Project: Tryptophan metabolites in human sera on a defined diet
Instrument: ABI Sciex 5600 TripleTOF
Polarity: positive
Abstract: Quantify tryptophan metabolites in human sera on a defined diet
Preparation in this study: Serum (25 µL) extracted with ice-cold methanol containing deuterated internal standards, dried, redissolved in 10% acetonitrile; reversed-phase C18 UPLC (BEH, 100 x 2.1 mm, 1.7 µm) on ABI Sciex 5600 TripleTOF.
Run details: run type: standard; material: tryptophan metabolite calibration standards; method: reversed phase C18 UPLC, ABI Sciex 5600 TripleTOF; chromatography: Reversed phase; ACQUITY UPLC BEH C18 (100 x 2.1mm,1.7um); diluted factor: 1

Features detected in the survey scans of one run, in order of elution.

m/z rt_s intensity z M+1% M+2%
385.360 911 2.6e2 - - -
283.297 913 4.8e2 - - -
265.285 913 3.0e2 - - -
310.347 922 2.4e2 - - -
309.241 927 2.1e3 - - -
310.246 927 8.1e2 - - -
111.126 927 4.7e2 - - -
199.191 927 4.5e2 - - -
117.081 927 2.6e2 - - -
429.374 936 1.5e3 1 32 -
473.406 936 1.2e3 1 27 -
385.344 936 1.0e3 - - -
305.194 936 6.0e2 1 19 -
415.329 936 4.9e2 - - -
341.308 936 4.3e2 - - -
283.207 936 2.6e2 - - -
489.423 936 2.5e2 - - -
217.129 938 1.0e3 - - -
468.452 938 3.8e2 - - -
261.162 938 3.2e2 - - -
143.973 938 2.9e2 - - -
415.321 938 2.5e2 - - -
297.277 955 4.0e2 - - -
341.310 955 3.5e2 - - -
219.200 957 4.2e2 - - -
473.406 957 2.4e2 - - -
415.328 959 3.0e2 - - -
359.360 961 4.9e2 - - -
341.347 966 5.6e2 1 33 -
173.097 973 6.5e2 - - -
195.122 973 5.0e2 - - -
228.221 973 4.6e2 - - -
143.973 973 3.2e2 - - -
236.195 973 2.8e2 - - -
273.198 973 2.7e2 - - -
413.319 975 7.1e3 1 32 -
255.227 975 3.2e3 - - -
391.335 975 3.1e3 1 27 14
122.108 975 2.7e3 1 12 -
255.729 975 2.1e3 - - -
217.130 975 8.7e2 1 19 -
98.970 975 8.4e2 - - -
124.976 975 8.2e2 - - -
441.355 975 7.8e2 - - -
305.195 975 7.3e2 - - -
279.192 975 6.0e2 - - -
114.101 975 5.5e2 - - -
55.045 975 5.1e2 - - -
419.370 975 4.9e2 - - -
126.973 975 4.8e2 - - -
167.088 975 4.5e2 - - -
313.183 975 3.5e2 - - -
436.399 975 3.3e2 - - -
100.965 975 3.2e2 - - -
385.354 975 2.9e2 - - -
69.999 975 2.9e2 - - -
99.977 975 2.9e2 - - -
315.213 975 2.8e2 - - -
115.974 975 2.6e2 - - -
84.966 978 2.8e2 - - -
130.062 978 2.5e2 - - -
199.117 978 2.4e2 - - -
311.295 996 2.5e2 - - -
487.423 1003 1.2e3 1 32 -
427.300 1003 8.4e2 - - -
355.326 1003 4.6e2 - - -
482.468 1003 3.8e2 - - -
443.391 1007 1.0e3 1 32 -
338.383 1010 1.5e3 1 32 -
399.358 1010 5.4e2 - - -
256.294 1012 6.3e2 - - -
186.078 1017 9.0e2 - - -
279.193 1028 5.5e3 1 20 -
436.399 1028 3.4e3 1 30 7
429.296 1028 2.1e3 1 26 13
113.143 1028 2.0e3 1 11 -
167.052 1028 1.4e3 1 12 -
412.013 1028 7.0e2 1 19 -
332.157 1028 6.2e2 1 21 49
317.146 1028 5.4e2 - - -
371.362 1028 5.0e2 1 22 -
358.178 1028 4.5e2 - - -
481.318 1028 4.3e2 - - -
349.228 1028 4.2e2 1 26 33
385.358 1028 4.1e2 - - -
383.342 1028 3.7e2 - - -
234.120 1028 3.0e2 - - -
315.214 1028 2.8e2 1 29 -
410.315 1028 2.7e2 2 52 -
300.182 1028 2.6e2 - - -
475.299 1028 2.6e2 - - -
390.099 1028 2.4e2 - - -
413.319 1030 6.9e4 1 35 6
261.180 1030 4.5e3 1 17 4
351.295 1030 1.0e3 - - -
367.345 1030 2.8e2 - - -
489.426 1030 2.6e2 - - -
220.206 1033 2.6e2 - - -
391.334 1035 4.0e4 1 28 -
149.038 1035 6.3e3 1 9 -
419.369 1035 4.2e2 - - -
335.166 1042 1.1e3 - - -
250.207 1042 8.8e2 1 21 -
305.194 1042 8.8e2 1 16 -
441.354 1042 6.5e2 - - -
357.192 1042 5.0e2 - - -
228.222 1042 4.8e2 - - -
283.297 1042 4.6e2 - - -
371.148 1042 4.0e2 - - -
205.109 1042 3.4e2 - - -
313.183 1042 3.4e2 - - -
236.195 1042 3.3e2 - - -
241.280 1042 3.2e2 - - -
389.318 1042 3.1e2 - - -
301.179 1042 2.9e2 - - -
341.346 1042 2.9e2 - - -
325.203 1042 2.8e2 - - -
352.296 1042 2.8e2 - - -
323.187 1042 2.7e2 - - -
220.137 1042 2.7e2 - - -
124.099 1044 1.2e3 - - -
217.129 1044 9.3e2 - - -
195.123 1044 6.5e2 - - -
126.972 1044 5.2e2 - - -
219.199 1044 5.2e2 - - -
150.143 1044 4.9e2 - - -
55.045 1044 4.5e2 - - -
136.125 1044 4.2e2 1 19 -
69.998 1044 3.3e2 - - -
143.973 1044 3.0e2 - - -
158.979 1044 2.7e2 - - -
130.062 1044 2.6e2 - - -
282.314 1047 2.4e2 - - -
270.311 1053 1.4e3 1 27 -
292.296 1053 2.7e2 - - -
115.104 1056 2.6e2 - - -
60.048 1058 3.0e3 - - -
313.314 1065 4.3e2 - - -
305.194 1083 4.5e2 1 20 -
457.409 1083 3.1e2 - - -
261.164 1090 3.8e2 - - -
427.301 1090 3.0e2 - - -
149.038 1104 9.3e2 1 13 -
429.295 1104 5.1e2 1 28 -
228.222 1104 3.9e2 - - -
236.195 1104 3.2e2 - - -
130.062 1104 3.1e2 - - -
139.125 1104 3.1e2 - - -
199.116 1104 3.0e2 - - -
295.187 1104 2.8e2 - - -
279.127 1104 2.5e2 - - -
413.319 1106 6.5e3 - - -
391.334 1106 2.9e3 - - -
124.098 1106 1.1e3 - - -
108.090 1106 9.9e2 1 10 -
217.129 1106 9.4e2 1 14 -
250.207 1106 7.8e2 - - -
186.078 1106 6.8e2 1 22 -
53.016 1106 6.8e2 - - -
173.097 1106 6.8e2 - - -
98.970 1106 6.4e2 - - -
195.123 1106 5.1e2 1 24 -
114.101 1106 5.1e2 - - -
136.125 1106 4.2e2 - - -
219.199 1106 4.1e2 - - -
126.973 1106 4.0e2 - - -
436.399 1106 3.7e2 - - -
167.088 1106 3.5e2 - - -
123.111 1106 3.1e2 - - -
261.177 1106 3.1e2 - - -
69.999 1106 2.8e2 - - -
313.181 1106 2.7e2 - - -
136.075 1106 2.6e2 - - -
315.212 1106 2.5e2 1 35 -
205.110 1109 3.2e2 - - -
414.323 1113 2.5e3 1 24 3
392.338 1113 1.0e3 - - -
335.167 1113 8.9e2 1 23 -
441.354 1113 8.6e2 - - -
305.194 1113 7.4e2 - - -
279.194 1113 6.9e2 - - -
261.169 1113 6.3e2 - - -
489.427 1113 4.8e2 - - -
349.227 1113 4.6e2 - - -
393.346 1113 4.2e2 1 31 -
100.965 1113 3.8e2 - - -
371.149 1113 3.4e2 - - -
443.392 1113 2.9e2 - - -
255.226 1113 2.5e2 - - -
413.319 1129 6.9e3 - - -
55.011 1129 3.9e2 - - -
123.110 1129 3.6e2 - - -
69.998 1129 2.9e2 - - -
213.134 1129 2.8e2 - - -
391.334 1134 2.5e3 1 30 14
250.208 1134 7.9e2 - - -
338.384 1134 2.4e2 - - -
414.324 1136 2.1e3 1 21 -
335.167 1136 1.1e3 1 21 -
279.192 1136 5.7e2 1 31 -
